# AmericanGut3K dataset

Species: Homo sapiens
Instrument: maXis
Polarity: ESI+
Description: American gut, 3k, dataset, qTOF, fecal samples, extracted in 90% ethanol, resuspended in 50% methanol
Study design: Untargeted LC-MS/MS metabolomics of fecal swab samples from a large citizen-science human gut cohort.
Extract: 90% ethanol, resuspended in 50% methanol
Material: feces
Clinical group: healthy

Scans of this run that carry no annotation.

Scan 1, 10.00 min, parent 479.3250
<moz>87.0191 87.0396 98.9826 124.9378 264.9575 283.2047 284.2968 311.1356 312.1407 312.9785 419.2013 435.3086 443.0169 454.9714 475.0983 476.4189 479.3284</moz>
<h>52 58 524 104 56 40 34 52 60 48 48 46 58 40 46 44 1000</h>

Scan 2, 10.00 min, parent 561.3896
<moz>87.0465 98.9826 124.0821 154.0617 168.1281 169.1220 195.0414 252.2649 264.2674 282.2814 283.2791 300.3240 310.3039 311.3149 327.3443 342.1798 397.0045 407.3029 413.2968 457.2836 459.3226 480.3240 484.3135 488.3379 498.4470 513.3848 515.3289 517.3160 534.3021 552.4146 559.1385 559.3088 559.3828 559.5252 559.6728 561.3890</moz>
<h>65 107 92 84 40 61 298 48 61 122 57 50 57 86 92 34 69 40 34 36 40 42 63 65 36 40 200 55 36 65 38 88 1000 183 80 328</h>

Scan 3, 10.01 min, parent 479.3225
<moz>98.9843 116.9948 119.9583 226.9557 227.1964 261.1724 267.1730 268.1747 279.1373 283.1646 299.2006 311.0923 311.1359 312.1408 322.2456 436.3697 460.4611 465.3773 476.2988 476.4128 476.8064 477.0447 477.3158 477.4142 479.3286</moz>
<h>221 70 41 39 103 39 41 43 81 52 43 56 60 50 43 58 56 48 48 43 33 33 78 112 1000</h>

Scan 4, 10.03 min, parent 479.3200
<moz>98.9825 116.9857 142.9492 211.0983 267.1690 275.1351 282.2886 311.1385 312.8195 318.1608 350.9874 360.2207 401.1459 425.2091 435.3650 459.8053 479.3271</moz>
<h>209 77 68 47 56 68 100 165 77 68 71 47 74 47 53 56 1000</h>

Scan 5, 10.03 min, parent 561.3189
<moz>124.0884 145.0989 158.9635 167.0769 177.0165 184.0702 185.1316 186.1094 195.0368 213.1096 216.0958 222.9872 256.1211 285.0957 297.1754 309.3328 310.3238 338.3789 394.3033 411.2687 416.2169 419.2589 436.4001 437.2181 457.2820 473.2902 515.3154 516.3141 548.5019 558.4400 559.3790 559.4708 559.5126 559.5740 559.7253 561.3243</moz>
<h>49 43 32 51 31 36 44 32 36 32 40 29 31 31 42 35 43 36 24 26 46 38 46 24 51 28 64 24 33 35 815 36 108 36 26 1000</h>

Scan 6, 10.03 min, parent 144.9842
<moz>104.0466 121.9662 122.9714 123.9617 131.9637</moz>
<h>23 1000 45 25 137</h>

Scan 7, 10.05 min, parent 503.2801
<moz>83.0881 127.0745 235.0642 268.1409 301.2406 305.2499 339.3346 399.2300 401.0745 433.0070 434.1459 457.2745 458.2913 461.0348 492.8191 500.3618 501.3244 501.3824 503.2783</moz>
<h>64 46 41 48 36 50 36 41 55 30 28 117 83 30 71 91 89 52 1000</h>

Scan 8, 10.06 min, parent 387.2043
<moz>80.9476 87.0441 284.1058 341.1922 342.2050 385.2568</moz>
<h>148 241 185 435 269 1000</h>

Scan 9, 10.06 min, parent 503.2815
<moz>223.0589 230.1946 234.1807 247.0526 293.0948 303.1392 320.1366 341.1881 360.2027 381.3531 399.2379 411.3299 437.0602 437.1926 457.2756 466.4303 500.3746 501.3479 501.3830 503.2835</moz>
<h>41 38 41 32 28 38 28 36 36 32 30 28 30 41 76 46 41 38 129 1000</h>

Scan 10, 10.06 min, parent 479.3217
<moz>91.0635 98.9821 117.0715 124.9390 203.1174 267.1705 268.1829 285.1815 310.9785 311.1396 312.1342 395.1794 435.3636 442.1439 477.2452 477.3633 477.4249 479.3208</moz>
<h>57 272 85 167 75 125 80 57 62 62 62 45 45 105 70 40 75 1000</h>

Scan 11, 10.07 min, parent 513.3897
<moz>89.0593 101.0600 115.0731 141.1623 154.9815 156.0084 238.9119 249.1326 265.1198 283.2673 311.1429 311.2897 319.3139 369.2291 381.1435 472.9584 509.4355 510.4974 511.2096 511.3522 511.4012 513.3933</moz>
<h>139 159 113 166 166 205 238 159 152 172 106 139 126 152 172 205 139 146 126 152 192 1000</h>

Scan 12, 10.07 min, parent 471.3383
<moz>199.1537 304.9754 385.0034 424.3326 427.2772 439.3379 449.2962 454.3462 468.3615 468.4575 469.2094 469.3150 469.4186</moz>
<h>531 531 531 449 1000 347 653 592 1000 775 326 572 388</h>

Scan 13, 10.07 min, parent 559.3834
<moz>87.0435 90.9763 117.0876 124.0848 193.1256 207.0155 216.1284 227.1969 261.1635 277.1819 317.1516 369.2316 374.1104 405.2712 427.2739 457.2763 457.3376 487.8932 489.2780 496.4858 514.3871 515.3188 516.2812 516.3205 517.0551 541.2565 556.3771 556.4448 557.3601 557.4050 557.4405 559.3835</moz>
<h>220 44 43 131 37 37 44 41 44 46 43 31 43 41 76 69 35 61 31 46 31 91 43 43 59 37 37 46 74 81 41 1000</h>

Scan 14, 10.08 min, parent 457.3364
<moz>113.1329 189.1273 190.9088 215.0289 289.1516 353.2231 383.0966 397.3923 403.1954 411.2748 412.1473 454.2953 454.4184 455.3376 457.3381</moz>
<h>100 69 135 75 72 91 110 78 78 75 100 56 56 56 1000</h>

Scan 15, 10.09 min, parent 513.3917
<moz>89.0648 133.0831 135.0823 147.0372 161.0534 183.2189 234.8076 238.1410 283.1642 283.2575 283.9263 284.1726 284.2796 309.8130 311.2897 422.4675 427.2776 457.3383 458.3177 466.3935 466.8002 468.3633 469.9957 478.2486 510.3485 510.4024 511.3164 513.3968</moz>
<h>205 181 158 321 284 112 79 102 84 74 74 135 88 102 140 84 84 93 144 93 167 93 98 79 88 284 149 1000</h>

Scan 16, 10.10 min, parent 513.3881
<moz>97.0400 133.0791 135.0813 140.0658 147.0248 147.0408 181.0813 256.2635 259.0902 264.2624 282.2915 298.8994 312.1678 327.1864 352.2604 361.2915 369.2466 379.2168 397.2988 406.1834 457.3449 465.3757 469.2883 471.1069 498.5028 510.2430 510.3984 510.5885 510.8277 510.8546 511.1681 511.3848 511.8495 513.3857</moz>
<h>121 94 94 139 99 242 135 94 81 85 99 139 117 85 126 117 152 130 112 90 72 152 94 130 81 81 224 94 157 135 166 166 135 1000</h>

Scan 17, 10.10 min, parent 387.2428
<moz>115.9704 158.1062 283.1548 318.9833 341.1905 342.1740 359.1922 371.2148 385.1564 385.2572 387.2406</moz>
<h>197 163 184 143 340 163 143 109 129 1000 503</h>

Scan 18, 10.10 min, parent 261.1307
<moz>90.9747 117.0595 158.0918 159.0384 185.1012 243.1466 246.0679 261.1292</moz>
<h>90 81 77 62 87 50 136 1000</h>

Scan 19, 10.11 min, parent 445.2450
<moz>79.0010 107.9696 135.0492 141.0498 239.1417 263.2410 341.1935 358.2279 375.2137 399.1821 399.2389 404.8928 404.9624 425.1591 441.9559 442.4057 443.2038 443.3241</moz>
<h>243 184 147 272 140 250 485 154 206 125 1000 176 147 140 184 125 169 294</h>

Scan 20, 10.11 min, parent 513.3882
<moz>89.0595 98.9858 133.0854 143.1089 147.0406 160.9884 177.1103 226.2159 228.7977 255.2387 267.1682 321.0799 337.1703 360.8863 411.2834 411.3237 435.3736 467.3504 469.3162 471.3290 472.9933 495.2697 510.3349 510.4312 510.4752 510.8751 511.2578 511.8617 513.3878</moz>
<h>36 51 50 42 260 51 32 38 33 38 50 30 30 59 48 66 35 27 30 27 36 39 48 41 29 51 73 66 1000</h>

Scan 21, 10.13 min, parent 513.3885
<moz>98.9842 123.0800 125.9747 142.0240 147.0393 148.0450 163.1480 164.8996 165.0522 176.9555 179.0899 179.1184 195.0945 202.1488 202.9890 205.1098 256.2617 260.2054 264.2672 268.1405 283.1687 343.1264 357.3516 367.1573 397.3053 398.3012 412.3400 425.2618 435.4015 482.4072 510.1570 510.4039 510.8568 511.3373 511.3847 513.3898</moz>
<h>31 34 39 25 526 27 31 43 31 33 39 47 25 38 29 45 55 38 28 28 34 38 29 40 29 33 42 25 36 31 28 50 38 37 29 1000</h>

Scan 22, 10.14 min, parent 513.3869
<moz>84.0780 85.0980 86.1011 87.0429 147.0395 176.9578 183.2108 215.1600 237.1449 255.2491 256.2691 257.2709 270.1496 283.1706 283.2894 311.1694 311.3294 312.1484 342.2636 357.1935 411.3141 412.3297 425.2162 427.3528 457.3443 460.9448 487.3134 490.8289 510.3740 511.2184 511.3311 511.3971 513.3896</moz>
<h>50 54 63 48 406 37 62 44 33 50 60 31 35 48 60 60 58 37 63 37 58 42 60 37 37 81 37 35 75 42 65 71 1000</h>

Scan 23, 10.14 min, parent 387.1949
<moz>109.0965 190.9026 203.1687 241.0955 283.1561 338.3838 341.1971 385.2161 385.2618 387.1996</moz>
<h>61 69 50 41 106 39 130 37 342 1000</h>

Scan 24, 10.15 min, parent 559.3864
<moz>87.0418 102.0914 168.1166 189.0006 203.1313 227.0481 228.1343 229.2201 245.0813 283.2650 320.7786 342.7863 351.2266 411.2663 457.2732 487.2729 515.2428 515.3100 516.3210 542.4555 556.3685 556.4392 556.5052 557.3590 557.4436 557.4899 559.3809</moz>
<h>35 58 56 66 89 49 70 58 58 58 43 58 39 43 50 37 58 153 43 45 99 33 31 64 101 37 1000</h>

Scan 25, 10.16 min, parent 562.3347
<moz>123.1219 137.1067 168.0736 196.9904 250.2578 262.2473 310.3056 323.1528 325.2383 327.3434 354.3304 383.1808 399.2326 429.2835 444.3138 479.3295 489.9527 506.2686 515.3059 516.3333 543.3616 547.5417 547.5738 555.4551 559.3402 559.3838 559.4352 559.5198 559.8176 559.8654 560.3180 560.3861 560.4633 562.3312</moz>
<h>103 114 118 84 114 107 168 114 118 160 88 84 236 69 84 65 80 126 298 88 61 73 84 61 149 942 111 538 107 73 76 1000 76 713</h>

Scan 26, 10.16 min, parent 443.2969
<moz>87.0429 117.0939 119.0935 161.1290 272.9608 283.1568 313.7112 369.2229 378.9937 399.2329 400.2422 415.2457 435.9739 441.2904</moz>
<h>915 511 617 553 489 511 426 404 447 851 532 383 468 1000</h>

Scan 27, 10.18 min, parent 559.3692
<moz>87.0457 88.0509 175.0761 203.1270 215.1280 264.1751 278.2468 287.0359 320.2327 357.1897 399.2315 454.8894 457.2763 469.3142 497.2630 501.4613 514.3708 515.3268 515.3727 516.3145 539.3856 539.4609 556.4563 557.3757</moz>
<h>511 287 255 596 298 287 319 340 383 192 277 181 532 192 255 181 319 681 245 298 383 181 372 1000</h>

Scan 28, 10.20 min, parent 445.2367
<moz>95.0842 175.0767 184.0665 191.1443 192.9069 387.2536 399.2387 400.2178 425.3950 443.3094 443.3372 443.4403 445.2428</moz>
<h>58 49 68 63 90 52 192 58 49 340 312 173 1000</h>

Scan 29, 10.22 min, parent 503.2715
<moz>149.1308 165.0918 201.1217 281.1714 311.1831 336.9894 341.1886 436.7434 437.1787 438.1909 441.0260 457.2954 458.0012 458.2791 459.3466 471.3227 501.1902 501.3298 501.4676</moz>
<h>471 300 500 257 243 257 243 314 500 229 229 1000 229 671 400 243 471 786 329</h>

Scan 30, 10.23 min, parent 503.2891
<moz>87.0456 175.9621 282.2295 371.1211 374.2896 399.2350 411.2668 457.2675 462.2219 485.3188 486.0515 500.8866 501.2318 501.3549</moz>
<h>507 406 290 319 449 754 246 1000 319 261 275 232 377 783</h>

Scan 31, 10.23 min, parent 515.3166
<moz>119.0112 171.1275 193.0860 218.0314 257.2643 283.2650 296.2292 309.9408 324.9458 370.2336 395.1707 430.2102 431.2349 469.3079 472.2384 507.8237 512.3652 512.5276 513.3444 513.3857</moz>
<h>112 119 161 168 154 140 133 147 168 112 147 147 112 168 154 175 168 322 224 1000</h>

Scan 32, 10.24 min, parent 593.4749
<moz>87.0299 101.0948 117.0905 119.0414 170.9695 246.1848 280.1245 283.2622 311.2925 312.3049 341.1896 373.1419 421.1867 439.1040 525.2730 527.3878 574.5339 587.1041 590.3620 591.4266 593.4714</moz>
<h>29 48 35 48 46 40 35 46 101 30 35 33 23 58 23 30 29 23 117 53 1000</h>

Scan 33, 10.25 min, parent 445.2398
<moz>161.0921 205.1169 248.0713 273.1124 299.1407 341.1885 353.2459 360.1792 371.2167 384.2840 399.2362 400.2428 442.2771 442.5247 443.1868 443.2356 443.2979 445.2437</moz>
<h>33 37 38 30 41 25 27 38 35 28 136 25 37 25 27 28 139 1000</h>

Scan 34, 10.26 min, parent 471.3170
<moz>179.1306 232.1310 239.1494 244.0395 278.1737 299.2811 388.7730 468.5442 469.2354 469.3143</moz>
<h>298 474 544 386 404 719 316 333 368 1000</h>

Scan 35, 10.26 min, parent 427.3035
<moz>133.9678 135.0782 165.0864 167.0400 229.1178 246.1686 367.3177 425.2884 425.3744 427.3045</moz>
<h>48 51 78 64 51 43 48 83 48 1000</h>

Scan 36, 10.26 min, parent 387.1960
<moz>133.0895 164.1519 167.1068 265.7144 275.2734 283.1473 284.1568 293.1589 311.9345 319.7144 341.1989 342.1924 380.8349 384.1107 385.2484 385.2889 385.4347 387.1982</moz>
<h>58 73 56 52 38 67 46 42 36 50 194 32 34 34 439 234 60 1000</h>

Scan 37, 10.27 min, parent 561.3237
<moz>99.1163 124.0854 125.0901 147.1131 184.0696 186.1213 280.2726 299.3121 310.3088 327.3379 341.1829 354.9816 358.0749 400.2346 435.2553 451.4360 457.2880 479.3446 493.1187 504.2901 513.3858 515.3203 516.3348 545.4987 546.4885 557.5046 558.6058 559.1190 559.2029 559.2362 559.2890 559.3839 559.5131 559.7773 561.3275</moz>
<h>54 60 52 48 56 70 60 43 85 46 35 43 35 54 50 48 108 41 44 37 33 141 58 41 43 37 35 37 41 33 91 984 174 60 1000</h>

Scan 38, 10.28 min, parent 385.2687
<moz>86.0563 88.0363 176.9825 205.1985 206.9156 207.1382 283.1483 319.2201 325.2004 338.3437 339.2545 341.1927 383.1331 383.2751</moz>
<h>151 261 202 168 193 134 269 143 218 134 176 555 193 1000</h>

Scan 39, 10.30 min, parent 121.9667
<moz>103.9569 121.9655</moz>
<h>46 1000</h>

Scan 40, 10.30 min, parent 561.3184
<moz>115.0758 124.0811 139.1570 171.1385 243.1730 280.2406 282.2730 289.2234 294.0057 305.1408 309.3229 310.3116 323.3488 326.3000 357.2693 377.1740 514.3784 517.3335 533.3179 542.9791 557.5078 558.3707 558.5532 559.3802 559.5188 559.8018 561.3232</moz>
<h>37 47 39 39 27 30 37 48 32 32 27 79 43 29 22 29 22 32 28 35 27 28 37 1000 253 22 924</h>
